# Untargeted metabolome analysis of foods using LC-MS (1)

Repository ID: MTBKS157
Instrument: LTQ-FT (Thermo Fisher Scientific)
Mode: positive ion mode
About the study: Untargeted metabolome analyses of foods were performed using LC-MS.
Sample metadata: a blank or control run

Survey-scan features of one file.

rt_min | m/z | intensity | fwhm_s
99.75 | 653.124 | 5.2e3 | 22
99.75 | 671.135 | 3.7e3 | 18
99.79 | 444.298 | 3.0e3 | 51
99.83 | 341.251 | 3.7e3 | 13
99.83 | 690.524 | 2.6e3 | 27
99.83 | 324.207 | 2.4e3 | 27
99.86 | 283.263 | 5.7e3 | 24
99.86 | 198.185 | 2.6e3 | 91
99.90 | 654.575 | 3.3e3 | 50
99.90 | 454.246 | 3.0e3 | 17
99.90 | 364.269 | 2.9e3 | 11
99.97 | 345.282 | 4.1e3 | 35
99.97 | 468.389 | 3.8e3 | 26
100.08 | 690.539 | 4.9e3 | 10
100.08 | 552.435 | 3.8e3 | 19
100.11 | 482.405 | 3.8e3 | 37
100.11 | 364.269 | 2.6e3 | 14
100.11 | 475.353 | 2.1e3 | 14
100.14 | 422.256 | 5.6e3 | 12
100.14 | 341.250 | 5.1e3 | 21
100.14 | 253.085 | 5.0e3 | 8
100.14 | 613.842 | 4.9e3 | 12
100.14 | 424.968 | 4.6e3 | 24
100.14 | 394.617 | 3.9e3 | 16
100.14 | 392.264 | 3.6e3 | 14
100.14 | 417.295 | 3.2e3 | 24
100.14 | 378.285 | 2.8e3 | 20
100.14 | 360.274 | 2.7e3 | 16
100.14 | 436.272 | 2.6e3 | 30
100.14 | 562.655 | 2.5e3 | 14
100.14 | 625.199 | 2.4e3 | 17
100.17 | 281.247 | 3.7e3 | 30
100.17 | 789.221 | 3.5e3 | 12
100.17 | 448.260 | 3.2e3 | 42
100.17 | 373.240 | 3.0e3 | 41
100.17 | 670.714 | 2.6e3 | 16
100.17 | 440.260 | 2.5e3 | 22
100.17 | 355.229 | 2.5e3 | 36
100.17 | 703.537 | 2.5e3 | 12
100.17 | 301.273 | 2.2e3 | 34
100.17 | 500.307 | 2.1e3 | 26
100.21 | 359.261 | 4.3e3 | 27
100.21 | 343.266 | 4.1e3 | 60
100.21 | 364.269 | 4.0e3 | 30
100.21 | 267.268 | 3.6e3 | 18
100.21 | 624.199 | 3.3e3 | 32
100.21 | 516.726 | 3.2e3 | 72
100.21 | 521.087 | 2.6e3 | 26
100.21 | 502.219 | 2.5e3 | 26
100.21 | 892.541 | 2.4e3 | 18
100.21 | 609.533 | 2.2e3 | 16
100.24 | 685.525 | 5.6e3 | 46
100.24 | 553.431 | 4.4e3 | 24
100.24 | 659.513 | 4.2e3 | 18
100.24 | 752.551 | 3.8e3 | 33
100.24 | 394.353 | 3.8e3 | 22
100.24 | 198.184 | 3.6e3 | 42
100.24 | 1110.203 | 3.5e3 | 14
100.24 | 394.602 | 3.5e3 | 24
100.24 | 597.457 | 3.2e3 | 26
100.24 | 542.317 | 2.9e3 | 18
100.24 | 716.551 | 2.9e3 | 16
100.24 | 572.328 | 2.6e3 | 18
100.24 | 408.222 | 2.3e3 | 28
100.24 | 731.512 | 2.2e3 | 41
100.28 | 472.294 | 5.5e3 | 68
100.28 | 628.500 | 5.1e3 | 18
100.28 | 432.295 | 4.0e3 | 14
100.28 | 380.337 | 3.8e3 | 12
100.28 | 834.614 | 3.5e3 | 18
100.28 | 486.273 | 3.4e3 | 24
100.28 | 460.365 | 3.4e3 | 26
100.28 | 363.310 | 3.4e3 | 8
100.28 | 667.513 | 3.3e3 | 18
100.28 | 223.988 | 2.3e3 | 12
100.28 | 507.274 | 2.3e3 | 39
100.31 | 198.185 | 5.4e3 | 40
100.31 | 378.248 | 5.2e3 | 26
100.31 | 422.257 | 5.2e3 | 8
100.31 | 613.825 | 5.0e3 | 26
100.31 | 671.545 | 4.9e3 | 24
100.31 | 479.314 | 4.2e3 | 34
100.31 | 641.553 | 2.9e3 | 22
100.31 | 408.367 | 2.8e3 | 14
100.31 | 424.272 | 2.2e3 | 28
100.34 | 552.438 | 5.7e3 | 20
100.34 | 1381.039 | 4.2e3 | 24
100.34 | 963.529 | 4.0e3 | 102
100.34 | 417.296 | 3.7e3 | 38
100.34 | 445.291 | 3.4e3 | 10
100.34 | 350.326 | 3.0e3 | 12
100.34 | 413.233 | 2.6e3 | 20
100.38 | 328.275 | 5.0e3 | 46
100.38 | 644.190 | 4.3e3 | 14
100.38 | 468.262 | 4.2e3 | 22
100.38 | 424.960 | 3.1e3 | 30
100.38 | 336.311 | 2.9e3 | 10
100.38 | 394.607 | 2.9e3 | 20
100.38 | 376.287 | 2.1e3 | 50
100.41 | 518.088 | 5.7e3 | 147
100.41 | 613.834 | 5.4e3 | 18
100.41 | 690.558 | 5.0e3 | 26
100.41 | 341.251 | 4.2e3 | 32
100.41 | 552.451 | 4.1e3 | 16
100.41 | 253.086 | 3.5e3 | 12
100.41 | 407.279 | 3.2e3 | 14
100.41 | 346.259 | 3.1e3 | 46
100.41 | 790.589 | 2.9e3 | 24
100.41 | 448.539 | 2.9e3 | 28
100.41 | 484.275 | 2.9e3 | 32
100.41 | 526.322 | 2.2e3 | 22
100.41 | 614.464 | 2.2e3 | 14
100.45 | 789.186 | 4.3e3 | 30
100.45 | 706.583 | 3.1e3 | 42
100.45 | 613.181 | 2.9e3 | 28
100.48 | 535.838 | 4.8e3 | 26
100.48 | 373.240 | 4.0e3 | 56
100.48 | 468.262 | 3.8e3 | 74
100.48 | 424.951 | 3.5e3 | 30
100.48 | 266.232 | 3.2e3 | 32
100.48 | 509.404 | 3.0e3 | 18
100.48 | 392.228 | 2.6e3 | 47
100.48 | 387.220 | 2.6e3 | 18
100.48 | 715.554 | 2.6e3 | 44
100.48 | 685.516 | 2.4e3 | 12
100.51 | 345.282 | 5.7e3 | 28
100.51 | 427.291 | 5.5e3 | 32
100.51 | 654.538 | 4.7e3 | 53
100.51 | 486.237 | 3.8e3 | 16
100.51 | 564.881 | 3.5e3 | 38
100.51 | 249.205 | 3.5e3 | 98
100.51 | 450.221 | 3.3e3 | 62
100.51 | 517.593 | 3.0e3 | 43
100.51 | 284.267 | 2.4e3 | 12
100.51 | 570.311 | 2.2e3 | 20
100.55 | 690.528 | 5.3e3 | 6
100.55 | 746.560 | 4.3e3 | 14
100.55 | 486.273 | 3.4e3 | 20
100.55 | 450.784 | 3.2e3 | 40
100.55 | 562.306 | 3.0e3 | 22
100.55 | 848.515 | 2.6e3 | 82
100.55 | 556.296 | 2.2e3 | 20
100.58 | 1110.248 | 3.9e3 | 22
100.58 | 396.259 | 3.9e3 | 48
100.58 | 655.550 | 3.5e3 | 12
100.58 | 409.281 | 3.4e3 | 74
100.58 | 253.086 | 2.9e3 | 24
100.58 | 502.285 | 2.8e3 | 28
100.58 | 455.286 | 2.6e3 | 99
100.61 | 328.284 | 2.9e3 | 22
100.61 | 424.273 | 2.8e3 | 12
100.61 | 463.265 | 2.4e3 | 22
100.61 | 952.579 | 2.4e3 | 18
100.61 | 997.609 | 2.2e3 | 18
100.64 | 690.513 | 5.8e3 | 38
100.64 | 613.792 | 5.7e3 | 34
100.64 | 378.248 | 5.6e3 | 26
100.64 | 702.537 | 5.0e3 | 38
100.64 | 509.405 | 3.9e3 | 20
100.64 | 394.587 | 3.6e3 | 20
100.64 | 449.940 | 3.4e3 | 226
100.64 | 424.940 | 3.3e3 | 20
100.64 | 449.378 | 3.0e3 | 16
100.64 | 512.307 | 2.9e3 | 24
100.64 | 552.409 | 2.8e3 | 14
100.64 | 280.248 | 2.3e3 | 50
100.68 | 481.776 | 4.3e3 | 135
100.68 | 490.268 | 4.2e3 | 54
100.68 | 564.273 | 3.6e3 | 209
100.68 | 406.243 | 2.6e3 | 52
100.68 | 475.320 | 2.6e3 | 30
100.68 | 524.306 | 2.2e3 | 18
100.71 | 410.238 | 4.3e3 | 78
100.71 | 468.263 | 4.1e3 | 26
100.71 | 703.536 | 3.9e3 | 20
100.71 | 519.959 | 3.3e3 | 85
100.71 | 520.961 | 2.8e3 | 52
100.71 | 924.270 | 2.8e3 | 20
100.71 | 747.864 | 2.6e3 | 22
100.71 | 360.274 | 2.5e3 | 30
100.71 | 476.289 | 2.3e3 | 28
100.75 | 436.272 | 5.2e3 | 60
100.75 | 281.247 | 3.9e3 | 28
100.75 | 774.594 | 3.3e3 | 44
100.75 | 609.532 | 2.9e3 | 8
100.75 | 324.207 | 2.8e3 | 54
100.75 | 465.379 | 2.7e3 | 16
100.75 | 562.656 | 2.6e3 | 28
100.75 | 454.264 | 2.4e3 | 50
100.78 | 996.605 | 3.1e3 | 106
100.78 | 520.836 | 2.9e3 | 16
100.78 | 511.304 | 2.8e3 | 46
100.81 | 558.312 | 3.5e3 | 44
100.81 | 394.243 | 2.5e3 | 26
100.81 | 731.512 | 2.3e3 | 56
100.84 | 461.304 | 5.4e3 | 22
100.84 | 364.269 | 5.1e3 | 26
100.84 | 345.282 | 4.3e3 | 48
100.84 | 444.298 | 3.9e3 | 32
100.84 | 392.264 | 3.8e3 | 12
100.84 | 715.555 | 3.8e3 | 54
100.84 | 421.352 | 3.5e3 | 8
100.84 | 394.352 | 3.4e3 | 28
100.84 | 670.711 | 3.3e3 | 36
100.84 | 659.513 | 2.8e3 | 28
100.84 | 481.454 | 2.6e3 | 16
100.84 | 163.843 | 2.5e3 | 30
100.84 | 427.279 | 2.2e3 | 18
100.84 | 439.382 | 2.1e3 | 22
100.88 | 396.259 | 5.5e3 | 10
100.88 | 431.275 | 3.4e3 | 32
100.88 | 266.233 | 3.1e3 | 34
100.88 | 500.270 | 2.7e3 | 22
100.88 | 655.551 | 2.4e3 | 10
100.91 | 452.395 | 4.9e3 | 24
100.91 | 378.285 | 4.4e3 | 42
100.91 | 328.274 | 3.8e3 | 12
100.91 | 486.273 | 3.4e3 | 40
100.91 | 436.236 | 2.3e3 | 74
100.95 | 267.268 | 5.1e3 | 34
100.95 | 727.143 | 3.7e3 | 10
100.95 | 564.881 | 3.4e3 | 22
100.95 | 794.207 | 3.1e3 | 16
100.98 | 489.331 | 4.5e3 | 10
100.98 | 738.573 | 3.8e3 | 24
100.98 | 502.211 | 2.6e3 | 14
100.98 | 445.222 | 2.5e3 | 64
100.98 | 539.619 | 2.5e3 | 20
100.98 | 468.280 | 2.3e3 | 34
101.02 | 436.306 | 5.3e3 | 16
101.02 | 493.294 | 4.4e3 | 52
101.02 | 417.295 | 3.8e3 | 38
101.02 | 475.317 | 2.5e3 | 12
101.02 | 614.463 | 2.1e3 | 22
101.05 | 637.305 | 5.1e3 | 10
101.05 | 359.261 | 4.6e3 | 46
101.05 | 789.161 | 4.2e3 | 30
101.05 | 1380.993 | 4.0e3 | 34
101.05 | 957.124 | 3.6e3 | 70
101.05 | 394.580 | 3.0e3 | 16
101.05 | 440.249 | 2.7e3 | 50
101.05 | 311.222 | 2.7e3 | 72
101.05 | 450.785 | 2.7e3 | 14
101.05 | 558.580 | 2.7e3 | 32
101.05 | 468.317 | 2.5e3 | 82
101.05 | 630.333 | 2.2e3 | 34
101.08 | 387.220 | 3.1e3 | 14
101.08 | 253.086 | 2.9e3 | 16
101.11 | 624.199 | 5.4e3 | 20
101.11 | 706.583 | 3.6e3 | 24
101.11 | 445.290 | 2.9e3 | 72
101.11 | 683.703 | 2.6e3 | 14
101.11 | 672.526 | 2.3e3 | 92
101.11 | 588.322 | 2.3e3 | 14
101.14 | 641.560 | 3.4e3 | 36
101.14 | 654.574 | 2.8e3 | 38
101.18 | 448.538 | 3.3e3 | 50
101.18 | 892.541 | 3.2e3 | 44
101.18 | 602.338 | 3.1e3 | 22
101.18 | 938.863 | 2.7e3 | 20
101.18 | 406.243 | 2.5e3 | 16
101.21 | 717.534 | 5.0e3 | 85
101.21 | 359.261 | 3.9e3 | 36
101.21 | 459.281 | 3.7e3 | 14
101.21 | 730.567 | 3.5e3 | 52
101.21 | 706.582 | 3.1e3 | 16
101.21 | 451.069 | 3.0e3 | 86
101.21 | 668.516 | 2.6e3 | 24
101.21 | 502.285 | 2.3e3 | 44
101.25 | 690.533 | 5.5e3 | 18
101.25 | 493.294 | 4.7e3 | 20
101.25 | 424.945 | 3.8e3 | 22
101.25 | 490.267 | 3.2e3 | 20
101.25 | 394.298 | 3.0e3 | 56
101.25 | 327.688 | 2.2e3 | 12
101.28 | 454.247 | 5.2e3 | 67
101.28 | 509.405 | 2.3e3 | 20
101.28 | 480.275 | 2.2e3 | 14
101.32 | 468.317 | 2.8e3 | 14
101.32 | 979.801 | 2.7e3 | 40
101.35 | 267.268 | 5.4e3 | 14
101.35 | 461.304 | 4.7e3 | 34
101.35 | 328.275 | 4.6e3 | 14
101.35 | 392.264 | 4.6e3 | 30
101.35 | 540.447 | 4.6e3 | 22
101.35 | 394.593 | 4.0e3 | 20
101.35 | 542.317 | 2.6e3 | 62
101.35 | 422.299 | 2.5e3 | 26
101.35 | 360.275 | 2.4e3 | 12
101.38 | 953.843 | 4.9e3 | 40
101.38 | 638.048 | 4.3e3 | 30
101.38 | 413.301 | 2.9e3 | 64
101.38 | 707.584 | 2.4e3 | 43
101.41 | 343.266 | 3.4e3 | 26
101.41 | 253.086 | 2.8e3 | 20
101.41 | 311.222 | 2.6e3 | 20
101.45 | 667.515 | 4.1e3 | 26
101.45 | 410.238 | 3.4e3 | 30
101.45 | 645.592 | 2.9e3 | 38
101.45 | 718.538 | 2.2e3 | 26
101.48 | 789.180 | 4.6e3 | 41
101.48 | 373.240 | 4.1e3 | 48
101.48 | 399.285 | 3.5e3 | 16
101.48 | 686.541 | 3.2e3 | 71
101.48 | 406.243 | 3.1e3 | 10
101.48 | 802.553 | 3.0e3 | 24
101.51 | 440.304 | 5.7e3 | 61
101.51 | 479.315 | 5.4e3 | 46
101.51 | 422.257 | 4.9e3 | 50
101.51 | 396.259 | 4.3e3 | 71
101.51 | 417.296 | 4.0e3 | 16
101.51 | 281.247 | 3.7e3 | 44
101.55 | 441.271 | 5.7e3 | 18
101.55 | 784.543 | 4.3e3 | 38
101.55 | 343.266 | 4.0e3 | 106
101.55 | 517.591 | 3.2e3 | 76
101.55 | 641.551 | 3.1e3 | 22
101.55 | 562.657 | 2.9e3 | 32
101.55 | 516.722 | 2.7e3 | 26
101.58 | 436.273 | 3.9e3 | 22
101.58 | 667.513 | 3.3e3 | 33
101.58 | 816.534 | 3.2e3 | 38
101.58 | 686.531 | 2.8e3 | 42
101.58 | 584.328 | 2.3e3 | 20
101.61 | 738.572 | 5.6e3 | 54
101.61 | 438.379 | 5.0e3 | 28
101.61 | 431.275 | 4.3e3 | 30
101.61 | 1110.312 | 4.1e3 | 12
101.61 | 378.285 | 2.6e3 | 24
101.61 | 512.307 | 2.2e3 | 34
101.64 | 364.269 | 4.3e3 | 54
101.64 | 520.965 | 3.3e3 | 54
101.64 | 266.232 | 3.2e3 | 32
101.64 | 502.212 | 3.2e3 | 75
101.64 | 1104.831 | 3.0e3 | 12
101.64 | 280.248 | 3.0e3 | 22
101.64 | 395.449 | 2.6e3 | 22
101.64 | 483.408 | 2.3e3 | 16
101.64 | 436.306 | 2.1e3 | 18
101.68 | 706.583 | 5.5e3 | 38
101.68 | 770.563 | 4.1e3 | 90
101.68 | 341.251 | 4.0e3 | 61
101.68 | 359.261 | 3.4e3 | 35
101.68 | 574.307 | 2.6e3 | 59
101.71 | 424.950 | 4.7e3 | 75
101.71 | 730.568 | 3.2e3 | 37
101.71 | 544.296 | 2.5e3 | 51
101.71 | 672.379 | 2.1e3 | 32
101.74 | 424.953 | 4.8e3 | 20
101.74 | 394.599 | 4.6e3 | 51
101.74 | 1381.019 | 4.0e3 | 33
101.74 | 280.263 | 3.8e3 | 14
101.74 | 394.353 | 3.2e3 | 24
101.77 | 281.247 | 4.2e3 | 35
101.77 | 520.085 | 3.3e3 | 169
101.77 | 450.222 | 3.0e3 | 24
101.77 | 475.283 | 3.0e3 | 93
101.77 | 774.592 | 2.9e3 | 41
101.77 | 613.798 | 2.5e3 | 19
101.81 | 266.232 | 2.6e3 | 25
101.84 | 479.314 | 5.2e3 | 12
101.84 | 1014.863 | 3.8e3 | 38
101.84 | 127.331 | 2.8e3 | 24
101.84 | 442.264 | 2.1e3 | 41
101.88 | 417.296 | 4.1e3 | 18
101.88 | 392.264 | 4.0e3 | 23
101.88 | 556.296 | 2.5e3 | 48
101.88 | 409.281 | 2.3e3 | 16
101.88 | 832.635 | 2.2e3 | 16
101.91 | 658.511 | 3.4e3 | 12
101.91 | 360.274 | 3.1e3 | 27
101.91 | 703.535 | 2.7e3 | 16
101.94 | 516.230 | 3.6e3 | 118
101.94 | 668.598 | 3.4e3 | 26
101.94 | 280.248 | 2.8e3 | 47
101.94 | 428.249 | 2.7e3 | 201
101.94 | 483.288 | 2.2e3 | 13
101.97 | 654.538 | 5.4e3 | 23
101.97 | 552.427 | 4.4e3 | 75
101.97 | 357.245 | 4.0e3 | 23
101.97 | 604.405 | 3.6e3 | 41
101.97 | 966.804 | 2.3e3 | 13
102.01 | 461.304 | 5.1e3 | 47
102.01 | 642.515 | 4.2e3 | 39
102.01 | 417.296 | 3.7e3 | 33
102.01 | 328.275 | 3.4e3 | 15
102.01 | 848.516 | 3.3e3 | 31
102.01 | 475.318 | 2.7e3 | 31
102.01 | 355.230 | 2.3e3 | 33
102.04 | 717.534 | 5.2e3 | 25
102.04 | 655.551 | 4.6e3 | 96
102.04 | 590.390 | 3.4e3 | 37
102.04 | 920.702 | 3.2e3 | 55
102.04 | 747.861 | 3.0e3 | 15
102.07 | 424.953 | 3.9e3 | 13
102.07 | 489.332 | 3.9e3 | 31
102.07 | 540.301 | 3.7e3 | 15
102.07 | 672.550 | 3.3e3 | 87
102.07 | 512.307 | 3.0e3 | 8
102.07 | 642.574 | 2.8e3 | 65
